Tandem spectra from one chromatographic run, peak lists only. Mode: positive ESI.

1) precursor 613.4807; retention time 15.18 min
mz 359.214 abund 100 / mz 357.010 abund 32 / mz 358.011 abund 22 / mz 333.228 abund 21 / mz 303.159 abund 21 / mz 355.974 abund 20
mz 337.278 abund 19 / mz 311.290 abund 15 / mz 355.071 abund 7 / mz 277.274 abund 4 / mz 335.270 abund 3 / mz 595.570 abund 3
mz 301.260 abund 2 / mz 275.157 abund 2

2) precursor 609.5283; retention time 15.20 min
mz 574.417 abund 100 / mz 592.354 abund 92 / mz 338.304 abund 17 / mz 337.236 abund 14 / mz 311.191 abund 14 / mz 573.433 abund 14
mz 312.166 abund 14 / mz 591.276 abund 12 / mz 339.230 abund 3 / mz 592.864 abund 3 / mz 313.292 abund 2 / mz 340.282 abund 2
mz 314.347 abund 2 / mz 540.856 abund 2

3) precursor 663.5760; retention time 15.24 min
mz 607.215 abund 100 / mz 351.150 abund 34 / mz 407.177 abund 28 / mz 327.170 abund 27 / mz 551.211 abund 25 / mz 383.295 abund 20
mz 359.219 abund 18 / mz 337.230 abund 9 / mz 313.302 abund 4 / mz 617.451 abund 3 / mz 325.141 abund 2 / mz 599.557 abund 2
mz 618.584 abund 2 / mz 303.261 abund 2

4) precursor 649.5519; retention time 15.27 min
mz 328.336 abund 100 / mz 327.268 abund 81 / mz 488.359 abund 57 / mz 335.373 abund 23 / mz 339.411 abund 21 / mz 351.138 abund 17
mz 575.225 abund 17 / mz 614.037 abund 16 / mz 632.230 abund 15 / mz 390.866 abund 13 / mz 631.499 abund 13 / mz 183.238 abund 13
mz 283.226 abund 13 / mz 487.403 abund 13 / mz 632.860 abund 12 / mz 512.864 abund 11 / mz 278.954 abund 10 / mz 287.182 abund 6
mz 589.727 abund 6 / mz 517.000 abund 6 / mz 630.545 abund 5 / mz 464.091 abund 5 / mz 580.909 abund 5

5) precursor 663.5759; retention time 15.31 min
mz 607.232 abund 100 / mz 351.165 abund 31 / mz 407.291 abund 30 / mz 551.179 abund 29 / mz 327.202 abund 15 / mz 383.202 abund 11
mz 359.170 abund 10 / mz 313.327 abund 4 / mz 337.263 abund 4

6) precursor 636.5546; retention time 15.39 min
mz 619.459 abund 100 / mz 618.487 abund 70 / mz 601.449 abund 34 / mz 338.231 abund 14 / mz 600.455 abund 14 / mz 337.189 abund 11
mz 339.212 abund 8

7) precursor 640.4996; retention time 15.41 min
mz 359.182 abund 100 / mz 360.176 abund 46 / mz 303.177 abund 35 / mz 337.236 abund 28 / mz 304.133 abund 15 / mz 338.254 abund 11
mz 283.295 abund 6 / mz 312.220 abund 6 / mz 341.298 abund 3 / mz 357.263 abund 3 / mz 311.268 abund 3 / mz 361.075 abund 2
mz 301.180 abund 2

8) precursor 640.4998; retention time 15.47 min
mz 359.157 abund 100 / mz 360.195 abund 55 / mz 303.158 abund 38 / mz 337.225 abund 26 / mz 304.168 abund 15 / mz 338.290 abund 13
mz 283.260 abund 7 / mz 341.374 abund 6 / mz 312.358 abund 5 / mz 357.239 abund 5 / mz 623.365 abund 3 / mz 311.289 abund 3
mz 367.222 abund 3 / mz 284.278 abund 3 / mz 301.272 abund 2

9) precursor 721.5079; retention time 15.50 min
mz 663.516 abund 100 / mz 184.066 abund 54 / mz 449.422 abund 45 / mz 685.756 abund 31 / mz 601.795 abund 26 / mz 423.362 abund 25
mz 703.406 abund 24 / mz 652.680 abund 17 / mz 422.728 abund 15 / mz 584.681 abund 15 / mz 447.243 abund 14 / mz 451.964 abund 13
mz 667.602 abund 12 / mz 536.502 abund 10 / mz 603.501 abund 9 / mz 579.497 abund 9 / mz 578.647 abund 9 / mz 421.273 abund 6
mz 614.636 abund 5 / mz 613.000 abund 5 / mz 639.364 abund 4 / mz 580.545 abund 4 / mz 325.091 abund 4 / mz 604.545 abund 4
mz 691.909 abund 4

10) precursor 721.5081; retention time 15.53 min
mz 663.556 abund 100 / mz 639.441 abund 21 / mz 423.436 abund 16 / mz 601.631 abund 10 / mz 579.649 abund 9 / mz 702.594 abund 8
mz 184.005 abund 7 / mz 585.136 abund 5 / mz 425.411 abund 4 / mz 686.504 abund 4 / mz 580.589 abund 4 / mz 327.091 abund 2
mz 703.364 abund 2 / mz 506.364 abund 2 / mz 685.545 abund 2

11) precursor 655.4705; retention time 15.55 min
mz 355.390 abund 100 / mz 356.260 abund 84 / mz 381.350 abund 61 / mz 637.326 abund 47 / mz 493.330 abund 44 / mz 297.199 abund 43
mz 638.617 abund 39 / mz 586.639 abund 32 / mz 283.176 abund 29 / mz 494.594 abund 18 / mz 369.371 abund 18 / mz 577.586 abund 16
mz 343.227 abund 16 / mz 619.595 abund 15 / mz 217.148 abund 13 / mz 620.498 abund 11 / mz 357.238 abund 11 / mz 382.146 abund 11
mz 466.000 abund 6 / mz 384.182 abund 6 / mz 345.182 abund 5 / mz 451.091 abund 5 / mz 527.455 abund 5 / mz 375.182 abund 4
mz 383.455 abund 4

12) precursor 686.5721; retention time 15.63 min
mz 669.547 abund 100 / mz 430.952 abund 95 / mz 339.325 abund 66 / mz 340.223 abund 61 / mz 668.413 abund 52 / mz 341.114 abund 45
mz 428.970 abund 39 / mz 429.938 abund 25 / mz 337.274 abund 23 / mz 313.290 abund 20 / mz 338.348 abund 19 / mz 651.615 abund 16
mz 355.047 abund 15 / mz 311.226 abund 12 / mz 357.131 abund 12 / mz 343.029 abund 11 / mz 650.653 abund 8 / mz 641.523 abund 7
mz 342.023 abund 6 / mz 387.216 abund 6 / mz 549.737 abund 5 / mz 371.240 abund 5 / mz 444.809 abund 5 / mz 241.189 abund 5
mz 296.236 abund 4 / mz 389.177 abund 4 / mz 543.164 abund 4 / mz 623.262 abund 4 / mz 676.808 abund 4 / mz 385.100 abund 4
mz 386.407 abund 3 / mz 267.082 abund 3 / mz 639.999 abund 3 / mz 652.774 abund 3 / mz 447.063 abund 3 / mz 411.219 abund 3

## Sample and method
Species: Mus musculus
Instrument: LTQ-FT Thermo Scientific
Study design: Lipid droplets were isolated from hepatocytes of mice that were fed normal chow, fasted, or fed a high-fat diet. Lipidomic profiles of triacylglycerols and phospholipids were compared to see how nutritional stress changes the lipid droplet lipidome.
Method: TG positive mode LC-MS, LTQ ion trap
Genotype: wild type
Treatment: fasted, normal chow diet
Material: hepatocyte lipid droplets
Project: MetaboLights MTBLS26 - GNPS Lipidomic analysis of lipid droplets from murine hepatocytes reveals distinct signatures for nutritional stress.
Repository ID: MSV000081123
